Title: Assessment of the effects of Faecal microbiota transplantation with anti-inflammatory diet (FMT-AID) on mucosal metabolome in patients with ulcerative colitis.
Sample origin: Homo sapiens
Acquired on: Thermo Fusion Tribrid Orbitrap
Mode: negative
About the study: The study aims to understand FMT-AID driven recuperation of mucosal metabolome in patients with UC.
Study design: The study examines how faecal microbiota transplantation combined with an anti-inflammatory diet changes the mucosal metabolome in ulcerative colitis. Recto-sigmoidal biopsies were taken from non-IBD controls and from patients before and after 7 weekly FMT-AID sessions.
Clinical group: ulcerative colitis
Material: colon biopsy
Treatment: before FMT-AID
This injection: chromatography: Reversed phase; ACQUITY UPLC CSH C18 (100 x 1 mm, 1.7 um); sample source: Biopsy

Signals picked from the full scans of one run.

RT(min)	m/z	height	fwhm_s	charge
2.94	185.9626	1.7e4	14	-
2.94	241.8922	1.6e4	71	-
2.94	365.0411	1.6e4	27	-
2.94	305.0474	1.5e4	23	-
2.94	229.0831	1.3e4	23	-
2.94	325.0325	1.2e4	23	-
2.94	331.0043	1.1e4	78	-
2.94	471.0359	7.4e3	14	-
2.97	411.9962	3.2e4	21	-
2.97	188.0177	1.3e4	9	-
2.97	300.9857	1.3e4	14	-
2.97	196.9844	1.2e4	122	-
2.97	239.0151	1.0e4	14	-
2.97	297.9452	8.8e3	9	-
2.97	240.8709	8.3e3	66	-
2.97	313.0793	8.0e3	12	-
3.00	397.0316	3.5e4	27	-
3.00	403.0486	3.2e4	28	-
3.00	204.9424	2.5e4	75	-
3.00	417.1741	2.0e4	20	-
3.00	326.0567	1.4e4	21	-
3.00	327.0331	1.3e4	50	-
3.00	267.0822	1.0e4	18	-
3.00	141.0556	9.4e3	114	-
3.00	187.8888	9.3e3	80	-
3.00	267.1216	7.3e3	20	-
3.03	186.9037	2.3e4	60	-
3.03	258.9162	1.5e4	78	-
3.03	325.0655	1.2e4	35	-
3.03	311.0181	9.2e3	46	-
3.03	180.9125	6.8e3	9	-
3.06	91.0128	4.5e4	18	-
3.06	162.8933	1.9e4	117	-
3.06	232.0287	1.6e4	16	-
3.06	155.8740	1.1e4	67	-
3.06	219.9312	1.0e4	83	-
3.06	305.9318	9.5e3	44	-
3.06	116.9421	9.2e3	117	-
3.06	161.8940	8.9e3	89	-
3.09	206.9677	1.3e4	108	-
